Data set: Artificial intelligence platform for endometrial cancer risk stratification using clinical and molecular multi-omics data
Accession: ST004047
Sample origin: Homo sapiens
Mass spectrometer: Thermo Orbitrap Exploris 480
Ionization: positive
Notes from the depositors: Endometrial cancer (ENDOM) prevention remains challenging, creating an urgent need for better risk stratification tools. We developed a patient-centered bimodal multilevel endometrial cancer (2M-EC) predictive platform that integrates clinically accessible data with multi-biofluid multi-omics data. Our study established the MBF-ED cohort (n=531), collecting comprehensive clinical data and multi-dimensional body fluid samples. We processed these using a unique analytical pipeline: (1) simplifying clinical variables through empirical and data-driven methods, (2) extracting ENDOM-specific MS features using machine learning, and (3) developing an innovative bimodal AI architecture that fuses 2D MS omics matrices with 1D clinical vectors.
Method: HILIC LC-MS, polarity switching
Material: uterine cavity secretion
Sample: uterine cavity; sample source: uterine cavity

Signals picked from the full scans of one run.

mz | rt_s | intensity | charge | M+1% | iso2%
446.260 | 287 | 3.2e6 | 1 | 23 | 5
490.286 | 287 | 2.9e6 | 1 | 25 | -
373.306 | 287 | 2.4e6 | 1 | 21 | -
511.216 | 287 | 2.0e6 | 1 | 24 | -
495.241 | 287 | 1.7e6 | 1 | 17 | -
555.242 | 287 | 1.3e6 | 1 | 28 | -
192.123 | 287 | 1.1e6 | - | - | -
202.108 | 287 | 9.5e5 | - | - | -
539.268 | 287 | 9.4e5 | 1 | 33 | -
429.233 | 287 | 7.2e5 | 1 | 22 | -
365.128 | 287 | 6.4e5 | - | - | -
220.118 | 287 | 5.2e6 | 1 | 11 | -
647.272 | 287 | 1.6e6 | 1 | 38 | -
599.268 | 287 | 8.6e5 | - | - | -
535.316 | 287 | 7.7e5 | - | - | -
171.149 | 287 | 5.6e5 | - | - | -
85.076 | 289 | 4.2e6 | 1 | 5 | -
99.092 | 289 | 3.3e6 | - | - | -
255.092 | 289 | 1.3e6 | - | - | -
209.102 | 289 | 6.6e5 | - | - | -
231.084 | 289 | 5.9e6 | 1 | 10 | -
130.098 | 289 | 4.2e6 | 1 | 5 | -
326.255 | 289 | 3.8e6 | 1 | 16 | -
534.313 | 289 | 2.5e6 | - | - | -
578.339 | 289 | 2.3e6 | 1 | 24 | 8
242.100 | 289 | 2.1e6 | 1 | 10 | -
112.087 | 289 | 1.7e6 | - | - | -
622.365 | 289 | 1.6e6 | 1 | 32 | 7
70.065 | 289 | 1.5e6 | 1 | 12 | -
299.245 | 289 | 1.2e6 | 1 | 16 | -
247.058 | 289 | 1.1e6 | - | - | -
304.212 | 289 | 8.4e5 | - | - | -
274.166 | 289 | 8.0e5 | - | - | -
202.119 | 289 | 6.5e5 | - | - | -
260.150 | 289 | 6.3e5 | - | - | -
666.391 | 290 | 1.2e6 | 1 | 32 | -
643.294 | 290 | 6.1e5 | 1 | 19 | -
130.086 | 291 | 5.0e6 | 1 | 6 | -
84.081 | 291 | 4.2e6 | 1 | 6 | -
144.102 | 291 | 7.6e6 | 1 | 10 | -
247.177 | 291 | 3.6e6 | 1 | 11 | -
710.417 | 291 | 7.8e5 | 1 | 34 | -
526.259 | 292 | 5.7e5 | 1 | 32 | -
74.097 | 293 | 6.8e5 | - | - | -
203.082 | 293 | 8.2e5 | - | - | -
104.102 | 295 | 3.3e6 | - | - | -
104.101 | 295 | 1.3e6 | - | - | -
247.202 | 295 | 8.1e5 | - | - | -
104.099 | 295 | 7.1e5 | - | - | -
237.087 | 296 | 6.8e5 | - | - | -
106.114 | 296 | 6.1e5 | - | - | -
104.102 | 297 | 2.7e6 | - | - | -
273.122 | 297 | 9.4e5 | - | - | -
276.181 | 297 | 3.3e6 | 1 | 18 | -
118.083 | 297 | 2.3e6 | - | - | -
183.063 | 297 | 8.1e5 | - | - | -
644.495 | 298 | 2.3e6 | - | - | -
688.521 | 298 | 2.0e6 | 1 | 42 | -
732.547 | 298 | 1.5e6 | 1 | 41 | -
210.043 | 298 | 9.8e5 | - | - | -
628.500 | 298 | 6.2e5 | - | - | -
777.577 | 298 | 6.0e5 | - | - | -
439.267 | 298 | 5.6e5 | - | - | -
329.280 | 299 | 2.0e6 | 1 | 21 | -
204.044 | 300 | 1.9e6 | - | - | -
105.104 | 300 | 1.7e6 | - | - | -
615.124 | 300 | 5.7e5 | 1 | 27 | -
330.060 | 301 | 1.5e6 | 1 | 14 | -
150.058 | 303 | 6.5e6 | 1 | 7 | -
133.032 | 303 | 4.0e6 | - | - | -
104.053 | 303 | 2.0e6 | - | - | -
85.028 | 304 | 1.4e6 | - | - | -
603.343 | 304 | 9.2e5 | 1 | 33 | -
158.067 | 305 | 8.6e5 | - | - | -
84.045 | 306 | 3.5e6 | - | - | -
85.029 | 306 | 2.0e6 | 1 | 8 | -
139.050 | 306 | 1.1e6 | - | - | -
159.065 | 306 | 8.0e5 | - | - | -
615.180 | 307 | 1.4e6 | - | - | -
322.055 | 307 | 1.2e6 | - | - | -
484.212 | 307 | 8.2e5 | 1 | 32 | -
206.040 | 307 | 1.1e6 | - | - | -
307.044 | 307 | 1.0e6 | 1 | 17 | -
104.112 | 308 | 9.9e5 | - | - | -
262.039 | 309 | 1.1e6 | - | - | -
84.045 | 310 | 6.2e6 | - | - | -
843.869 | 310 | 3.8e6 | 1 | 23 | -
859.843 | 310 | 3.3e6 | 1 | 25 | 8
982.956 | 310 | 8.7e5 | 1 | 26 | -
130.050 | 311 | 6.6e6 | 1 | 6 | -
116.071 | 311 | 4.8e6 | 1 | 6 | 2
169.986 | 311 | 1.0e6 | - | - | -
246.095 | 311 | 9.7e5 | - | - | -
968.884 | 311 | 9.7e5 | - | - | -
228.054 | 311 | 8.3e5 | - | - | -
187.037 | 311 | 6.6e5 | - | - | -
803.876 | 311 | 6.6e5 | 1 | 33 | -
113.000 | 311 | 2.0e6 | - | - | -
145.050 | 311 | 2.0e6 | 1 | 7 | -
104.113 | 311 | 6.1e5 | - | - | -
946.902 | 312 | 2.2e6 | 1 | 32 | 9
269.161 | 312 | 1.7e6 | 1 | 13 | -
1023.106 | 312 | 7.5e5 | - | - | -
286.122 | 312 | 6.4e5 | - | - | -
150.077 | 313 | 2.0e6 | 1 | 8 | -
523.048 | 313 | 1.4e6 | - | - | -
182.075 | 313 | 6.0e5 | - | - | -
260.150 | 313 | 5.6e5 | - | - | -
876.110 | 313 | 4.7e6 | 1 | 40 | 36
376.051 | 313 | 2.9e6 | - | - | -
628.077 | 313 | 2.0e6 | - | - | -
1002.125 | 313 | 1.8e6 | - | - | -
127.021 | 313 | 1.8e6 | - | - | -
814.601 | 313 | 1.5e6 | 1 | 27 | -
938.618 | 313 | 1.5e6 | 1 | 81 | -
126.015 | 313 | 1.2e6 | - | - | -
126.027 | 313 | 1.2e6 | - | - | -
183.077 | 313 | 1.2e6 | 1 | 12 | -
1143.166 | 313 | 9.4e5 | 1 | 35 | 61
876.610 | 313 | 9.3e5 | 1 | 67 | -
814.104 | 313 | 8.7e5 | - | - | -
1063.632 | 313 | 8.0e5 | - | - | -
1128.136 | 313 | 7.6e5 | - | - | -
499.251 | 313 | 7.5e5 | 1 | 29 | -
1018.152 | 313 | 6.9e5 | 1 | 30 | 32
256.093 | 313 | 6.7e5 | - | - | -
1001.625 | 313 | 5.5e5 | - | - | -
328.139 | 314 | 3.2e6 | 1 | 22 | -
1126.140 | 314 | 1.2e6 | - | - | -
127.019 | 314 | 7.6e5 | - | - | -
1002.624 | 314 | 7.3e5 | - | - | -
142.061 | 314 | 6.8e5 | - | - | -
539.022 | 314 | 5.8e5 | - | - | -
122.081 | 315 | 1.7e6 | - | - | -
212.103 | 315 | 1.2e6 | - | - | -
253.033 | 315 | 7.4e5 | - | - | -
188.092 | 315 | 2.7e6 | 1 | 8 | -
202.094 | 315 | 1.7e6 | - | - | -
688.588 | 315 | 1.3e6 | 1 | 66 | 20
310.129 | 315 | 1.0e6 | - | - | -
86.060 | 315 | 9.2e5 | - | - | -
178.108 | 315 | 9.2e5 | - | - | -
251.037 | 316 | 7.2e6 | - | - | -
501.066 | 316 | 7.2e6 | 1 | 12 | 16
751.095 | 316 | 4.9e6 | 1 | 37 | 29
813.603 | 316 | 1.6e6 | - | - | -
167.049 | 316 | 9.2e5 | - | - | -
1064.631 | 316 | 7.8e5 | 1 | 48 | -
751.596 | 316 | 7.7e5 | - | - | -
1127.140 | 316 | 7.3e5 | - | - | -
119.016 | 316 | 7.2e5 | - | - | -
815.102 | 316 | 6.4e5 | - | - | -
626.081 | 317 | 6.9e6 | 1 | 19 | -
1001.125 | 317 | 3.3e6 | - | - | -
383.138 | 317 | 2.5e6 | 1 | 15 | -
1003.122 | 317 | 1.4e6 | 1 | 29 | -
194.049 | 317 | 1.1e6 | - | - | -
939.118 | 317 | 7.4e5 | - | - | -
367.150 | 317 | 6.7e5 | - | - | -
228.098 | 317 | 2.7e6 | 1 | 12 | 20
775.074 | 317 | 1.7e6 | - | - | -
198.087 | 317 | 1.4e6 | - | - | -
774.079 | 317 | 1.3e6 | - | - | -
148.097 | 317 | 1.1e6 | - | - | -
148.004 | 317 | 1.1e6 | - | - | -
398.033 | 317 | 1.1e6 | - | - | -
339.149 | 317 | 1.0e6 | - | - | -
301.119 | 317 | 7.6e5 | - | - | -
157.097 | 317 | 6.5e5 | - | - | -
258.127 | 317 | 6.2e5 | - | - | -
160.097 | 318 | 5.5e6 | 1 | 8 | 3
194.102 | 318 | 7.5e5 | - | - | -
114.055 | 318 | 6.3e5 | - | - | -
227.103 | 319 | 6.1e5 | - | - | -
308.091 | 319 | 5.9e5 | - | - | -
104.071 | 319 | 6.0e6 | 1 | 6 | -
773.077 | 319 | 5.7e6 | - | - | -
340.198 | 319 | 1.4e6 | 1 | 23 | -
141.066 | 319 | 1.4e6 | - | - | -
153.033 | 319 | 1.3e6 | - | - | -
138.055 | 319 | 7.2e5 | - | - | -
319.140 | 320 | 2.4e6 | 1 | 16 | -
239.107 | 320 | 1.9e6 | 1 | 9 | -
95.049 | 320 | 1.4e6 | - | - | -
97.029 | 320 | 1.2e6 | - | - | -
534.212 | 320 | 5.8e5 | - | - | -
123.044 | 321 | 6.1e6 | 1 | 9 | -
147.044 | 321 | 3.7e6 | 1 | 13 | -
119.049 | 321 | 3.7e6 | 1 | 10 | -
91.054 | 321 | 2.2e6 | 1 | 9 | -
743.430 | 321 | 6.0e5 | 1 | 40 | -
186.087 | 321 | 5.0e6 | 1 | 9 | -
284.099 | 321 | 7.4e5 | - | - | -
169.134 | 321 | 6.7e5 | - | - | -
218.093 | 321 | 5.7e5 | - | - | -
217.118 | 322 | 2.2e6 | - | - | -
339.059 | 322 | 1.7e6 | 1 | 13 | -
361.041 | 322 | 1.5e6 | - | - | -
112.051 | 322 | 1.4e6 | - | - | -
230.114 | 322 | 1.4e6 | - | - | -
246.145 | 322 | 1.0e6 | - | - | -
247.094 | 322 | 9.2e5 | - | - | -
268.127 | 322 | 6.9e5 | - | - | -
208.069 | 322 | 5.9e5 | - | - | -
268.105 | 323 | 2.1e6 | - | - | -
261.088 | 323 | 1.8e6 | 1 | 10 | -
311.269 | 323 | 1.6e6 | - | - | -
752.391 | 323 | 1.3e6 | 1 | 41 | -
859.843 | 323 | 1.1e6 | - | - | -
277.062 | 323 | 1.0e6 | - | - | -
814.879 | 323 | 7.4e5 | 2 | 77 | -
174.113 | 323 | 6.4e5 | - | - | -
295.159 | 323 | 6.2e5 | - | - | -
326.182 | 323 | 1.5e6 | - | - | -
379.064 | 323 | 7.6e5 | - | - | -
227.064 | 323 | 6.9e5 | - | - | -
175.054 | 323 | 6.3e5 | - | - | -
104.071 | 324 | 6.1e6 | - | - | -
211.069 | 324 | 5.1e6 | 1 | 7 | -
263.074 | 324 | 2.7e6 | 1 | 11 | -
276.144 | 324 | 2.1e6 | - | - | -
203.053 | 324 | 1.8e6 | - | - | -
843.869 | 324 | 1.3e6 | 1 | 22 | -
246.095 | 324 | 1.3e6 | - | - | -
332.111 | 324 | 1.2e6 | - | - | -
227.043 | 324 | 9.8e5 | - | - | -
616.180 | 324 | 5.8e5 | - | - | -
339.164 | 324 | 5.6e5 | - | - | -
316.137 | 325 | 5.2e6 | 1 | 14 | -
294.155 | 325 | 4.6e6 | - | - | -
200.122 | 325 | 2.2e6 | 1 | 11 | -
164.092 | 325 | 1.9e6 | - | - | -
276.127 | 325 | 1.9e6 | 1 | 21 | -
269.054 | 325 | 1.6e6 | - | - | -
228.135 | 325 | 1.2e6 | - | - | -
235.069 | 325 | 1.1e6 | - | - | -
157.061 | 325 | 1.1e6 | - | - | -
325.148 | 325 | 7.5e5 | - | - | -
307.044 | 325 | 7.4e5 | - | - | -
291.071 | 325 | 7.0e5 | - | - | -
384.068 | 325 | 5.9e5 | - | - | -
258.134 | 325 | 5.8e5 | - | - | -
323.254 | 325 | 5.8e5 | - | - | -
322.055 | 325 | 5.7e5 | - | - | -
130.098 | 325 | 5.7e6 | 1 | 7 | -
253.080 | 325 | 3.9e6 | 1 | 9 | -
245.125 | 325 | 2.7e6 | - | - | -
681.277 | 325 | 2.6e6 | 1 | 38 | 10
112.087 | 325 | 2.3e6 | - | - | -
244.112 | 325 | 2.2e6 | 1 | 16 | -
276.181 | 325 | 1.8e6 | 1 | 14 | -
146.081 | 325 | 1.8e6 | - | - | -
243.095 | 325 | 1.8e6 | - | - | -
127.098 | 325 | 1.7e6 | - | - | -
496.288 | 325 | 1.5e6 | 1 | 28 | -
85.076 | 325 | 8.5e5 | - | - | -
672.440 | 325 | 7.8e5 | 1 | 39 | -
111.055 | 325 | 7.4e5 | - | - | -
101.071 | 325 | 6.9e5 | - | - | -
168.066 | 325 | 6.4e5 | - | - | -
277.097 | 326 | 5.1e6 | 1 | 8 | 7
184.072 | 326 | 4.8e6 | 1 | 8 | 30
213.027 | 326 | 4.7e6 | - | - | -
255.146 | 326 | 3.7e6 | - | - | -
175.119 | 326 | 3.7e6 | 1 | 8 | -
104.104 | 326 | 1.8e6 | - | - | -
156.077 | 326 | 1.8e6 | - | - | -
430.157 | 326 | 1.6e6 | 1 | 29 | -
299.078 | 326 | 1.3e6 | - | - | -
162.113 | 326 | 1.1e6 | - | - | -
272.107 | 326 | 1.1e6 | - | - | -
315.052 | 326 | 9.7e5 | - | - | -
247.177 | 326 | 7.2e5 | - | - | -
158.045 | 326 | 6.5e5 | - | - | -
226.080 | 327 | 1.7e6 | - | - | -
130.086 | 327 | 1.4e6 | - | - | -
110.071 | 327 | 1.4e6 | - | - | -
795.060 | 327 | 1.1e6 | - | - | -
198.087 | 327 | 1.3e6 | - | - | -
102.091 | 327 | 6.9e5 | - | - | -
432.271 | 328 | 9.0e5 | - | - | -
600.468 | 329 | 7.3e6 | - | - | -
688.521 | 329 | 5.8e6 | - | - | -
556.442 | 329 | 5.6e6 | - | - | -
732.547 | 329 | 5.3e6 | - | - | -
776.573 | 329 | 4.5e6 | - | - | -
512.416 | 329 | 4.3e6 | - | - | -
628.500 | 329 | 3.3e6 | - | - | -
672.526 | 329 | 2.7e6 | - | - | -
468.390 | 329 | 2.7e6 | - | - | -
820.599 | 329 | 2.4e6 | - | - | -
864.626 | 329 | 1.6e6 | - | - | -
496.341 | 329 | 1.3e6 | - | - | -
444.271 | 329 | 1.1e6 | - | - | -
185.960 | 329 | 8.6e5 | - | - | -
424.364 | 329 | 7.7e5 | - | - | -
204.143 | 329 | 1.3e6 | - | - | -
287.245 | 329 | 6.1e5 | - | - | -
205.120 | 330 | 4.5e6 | - | - | -
169.986 | 330 | 1.7e6 | - | - | -
146.053 | 330 | 1.5e6 | - | - | -
263.169 | 330 | 1.4e6 | - | - | -
316.982 | 331 | 6.8e5 | - | - | -
144.102 | 331 | 5.0e6 | 1 | 9 | -
281.107 | 331 | 1.6e6 | - | - | -
100.112 | 331 | 6.9e5 | - | - | -
463.979 | 331 | 5.7e5 | - | - | -
306.049 | 332 | 3.1e6 | - | - | -
226.105 | 332 | 1.3e6 | - | - | -
328.030 | 333 | 1.5e6 | - | - | -
360.057 | 333 | 7.8e5 | - | - | -
205.114 | 333 | 7.7e5 | - | - | -
117.074 | 333 | 6.5e6 | - | - | -
112.051 | 334 | 3.3e6 | - | - | -
247.093 | 334 | 1.6e6 | - | - | -
176.128 | 334 | 8.6e5 | - | - | -
497.009 | 335 | 7.0e5 | - | - | -
263.074 | 335 | 6.6e5 | - | - | -
184.134 | 336 | 1.4e6 | - | - | -
334.093 | 336 | 6.1e5 | - | - | -
160.097 | 337 | 1.5e6 | - | - | -
174.124 | 337 | 6.6e5 | - | - | -
274.140 | 337 | 8.6e5 | - | - | -
555.073 | 337 | 8.4e5 | - | - | -
529.298 | 337 | 6.4e5 | 2 | 57 | -
216.098 | 338 | 1.8e6 | - | - | -
517.117 | 338 | 8.5e5 | 1 | 40 | -
283.175 | 338 | 5.6e5 | - | - | -
539.100 | 339 | 1.9e6 | - | - | -
175.119 | 339 | 1.9e6 | 1 | 11 | -
326.182 | 339 | 1.5e6 | - | - | -
523.127 | 339 | 1.3e6 | 1 | 28 | -
88.076 | 340 | 3.0e6 | - | - | -
188.128 | 340 | 2.4e6 | - | - | -
333.144 | 340 | 7.0e5 | - | - | -
111.055 | 340 | 6.1e5 | - | - | -
208.170 | 341 | 1.8e6 | 1 | 16 | -
128.071 | 341 | 1.3e6 | - | - | -
186.113 | 341 | 1.3e6 | 1 | 11 | -
226.119 | 341 | 1.1e6 | 1 | 14 | 28
476.203 | 341 | 8.8e5 | 1 | 23 | -
164.092 | 341 | 6.5e5 | - | - | -
174.113 | 341 | 6.3e6 | 1 | 5 | 3
130.098 | 341 | 4.8e6 | - | - | -
282.120 | 341 | 1.8e6 | - | - | -
99.092 | 341 | 1.3e6 | - | - | -
470.334 | 341 | 9.1e5 | 1 | 30 | -
168.077 | 341 | 7.9e5 | - | - | -
118.086 | 342 | 7.3e6 | - | - | -
246.109 | 342 | 6.3e6 | 1 | 12 | -
361.139 | 342 | 5.0e6 | 1 | 19 | -
325.993 | 342 | 9.8e5 | - | - | -
127.098 | 342 | 9.5e5 | - | - | -
553.085 | 342 | 9.3e5 | - | - | -
597.049 | 342 | 9.0e5 | - | - | -
107.090 | 342 | 8.4e5 | - | - | -
243.044 | 342 | 6.7e5 | - | - | -
228.098 | 342 | 5.8e5 | - | - | -
269.125 | 343 | 2.7e6 | 1 | 9 | -
124.087 | 343 | 2.0e6 | - | - | -
346.111 | 343 | 1.3e6 | - | - | -
277.090 | 343 | 1.0e6 | - | - | -
222.097 | 343 | 9.0e5 | - | - | -
215.139 | 343 | 6.4e5 | - | - | -
163.017 | 343 | 6.4e5 | - | - | -
381.260 | 343 | 5.8e5 | - | - | -
88.076 | 343 | 3.8e6 | 1 | 5 | -
280.139 | 343 | 1.9e6 | 1 | 14 | -
310.019 | 343 | 1.8e6 | - | - | -
396.213 | 343 | 1.7e6 | - | - | -
531.103 | 343 | 1.4e6 | 1 | 26 | -
324.129 | 343 | 1.3e6 | 1 | 17 | -
302.121 | 343 | 1.0e6 | - | - | -
173.092 | 343 | 1.0e6 | - | - | -
83.061 | 343 | 8.5e5 | - | - | -
575.067 | 343 | 7.3e5 | - | - | -
259.123 | 343 | 5.7e5 | - | - | -
223.050 | 343 | 5.6e5 | - | - | -
288.038 | 344 | 3.1e6 | 1 | 8 | 5
218.102 | 344 | 1.7e6 | - | - | -
262.129 | 344 | 1.5e6 | 1 | 16 | -
249.029 | 344 | 1.3e6 | - | - | -
304.012 | 344 | 9.5e5 | - | - | -
114.055 | 344 | 7.9e5 | - | - | -
160.061 | 345 | 6.1e5 | - | - | -
84.045 | 345 | 5.7e5 | - | - | -
88.076 | 345 | 3.6e6 | 1 | 5 | -
688.521 | 345 | 1.9e6 | 1 | 37 | -
644.495 | 345 | 1.8e6 | 1 | 38 | -
600.468 | 345 | 1.8e6 | 1 | 41 | -
556.442 | 345 | 1.8e6 | - | - | -
512.416 | 345 | 1.5e6 | 1 | 27 | -
288.101 | 345 | 1.2e6 | - | - | -
820.599 | 345 | 1.0e6 | - | - | -
733.550 | 345 | 7.6e5 | - | - | -
864.625 | 345 | 6.9e5 | - | - | -
908.652 | 345 | 5.7e5 | - | - | -
120.102 | 346 | 3.2e6 | - | - | -
252.078 | 347 | 4.8e6 | - | - | -
481.166 | 347 | 1.7e6 | 1 | 23 | -
